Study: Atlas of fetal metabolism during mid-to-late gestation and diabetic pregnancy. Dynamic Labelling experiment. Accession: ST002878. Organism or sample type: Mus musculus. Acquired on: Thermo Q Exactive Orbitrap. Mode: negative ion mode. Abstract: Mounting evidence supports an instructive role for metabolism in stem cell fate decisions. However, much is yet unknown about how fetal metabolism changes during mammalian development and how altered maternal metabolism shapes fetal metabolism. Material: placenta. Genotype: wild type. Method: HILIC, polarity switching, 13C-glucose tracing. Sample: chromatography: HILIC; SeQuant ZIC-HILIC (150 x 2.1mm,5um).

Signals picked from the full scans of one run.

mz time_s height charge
464.8798 380 2.4e5 -
263.9164 380 2.4e5 -
279.9287 380 2.1e5 -
261.9183 383 1.7e6 -
317.8844 383 1.4e6 -
399.8295 383 1.3e6 -
361.8740 383 6.6e5 -
157.0349 383 6.5e5 -
480.8538 383 5.6e5 -
383.8557 383 5.2e5 -
320.0056 383 4.4e5 -
401.8272 383 4.4e5 -
301.9106 383 4.0e5 -
319.8821 383 3.6e5 -
562.7995 383 3.0e5 -
294.0274 383 2.6e5 -
97.0028 387 5.5e5 -
455.7959 387 3.0e5 -
194.9910 387 2.4e5 -
154.0605 390 9.0e6 1
192.0165 390 1.5e6 1
138.9398 390 9.8e5 -
181.0701 390 8.1e5 1
156.9118 390 3.8e5 -
247.9831 390 3.0e5 -
329.9286 390 3.0e5 -
175.0142 390 2.0e5 -
175.0231 393 5.0e7 1
116.9579 393 8.9e6 1
115.0020 393 5.4e6 1
220.8857 393 3.5e6 1
198.9037 393 3.3e6 1
154.9137 393 3.0e6 -
174.0154 393 2.0e6 -
276.8523 393 1.0e6 -
182.9297 393 2.8e5 -
298.8600 393 2.8e5 -
285.8526 393 2.8e5 -
360.7955 393 2.3e5 -
278.8503 393 2.1e5 -
282.9249 393 2.1e5 -
156.9503 393 2.0e5 -
436.7714 393 2.0e5 -
236.8598 396 1.6e7 1
139.9739 396 3.3e6 1
292.8263 396 2.9e6 1
374.7713 396 1.5e6 1
336.8158 396 8.7e5 -
301.8264 396 8.3e5 -
358.7975 396 7.0e5 -
430.7374 396 6.3e5 -
512.6825 396 3.4e5 -
357.7926 396 3.3e5 -
414.7637 396 3.3e5 -
254.8703 396 2.8e5 -
338.8135 396 2.4e5 -
240.8560 396 2.4e5 -
432.7354 396 2.3e5 -
303.8245 396 2.2e5 -
474.7269 396 2.0e5 -
346.0541 399 4.8e7 1
384.0098 399 8.4e6 1
195.0494 399 6.9e6 1
421.9655 399 2.4e6 1
72.9682 399 1.6e6 -
134.0453 399 1.3e6 -
459.9212 399 9.7e5 -
368.0357 399 7.1e5 1
216.9143 399 5.9e5 -
233.0054 399 5.2e5 -
349.0639 399 4.8e5 -
405.9915 399 4.4e5 -
177.9298 399 4.2e5 1
483.9655 399 3.9e5 -
172.9243 399 3.8e5 -
559.8768 399 3.5e5 -
78.9570 399 2.6e5 -
443.9471 399 2.3e5 -
119.0000 399 2.2e5 -
521.9208 399 2.2e5 -
131.0445 402 2.6e6 1
95.9841 402 2.4e6 1
169.0004 402 1.0e6 -
113.0340 402 6.4e5 -
306.9127 402 3.9e5 -
114.0180 402 3.3e5 -
224.9670 402 3.3e5 -
145.0602 405 2.1e7 1
183.0161 405 7.7e6 1
88.0388 405 2.8e6 -
540.0509 405 2.7e6 1
662.0984 405 2.7e6 1
127.0496 405 2.6e6 1
130.0493 405 2.1e6 1
320.9282 405 1.3e6 -
238.9827 405 1.3e6 1
578.0065 405 1.2e6 1
167.0421 405 7.4e5 -
376.8942 405 4.1e5 -
148.0702 405 3.6e5 1
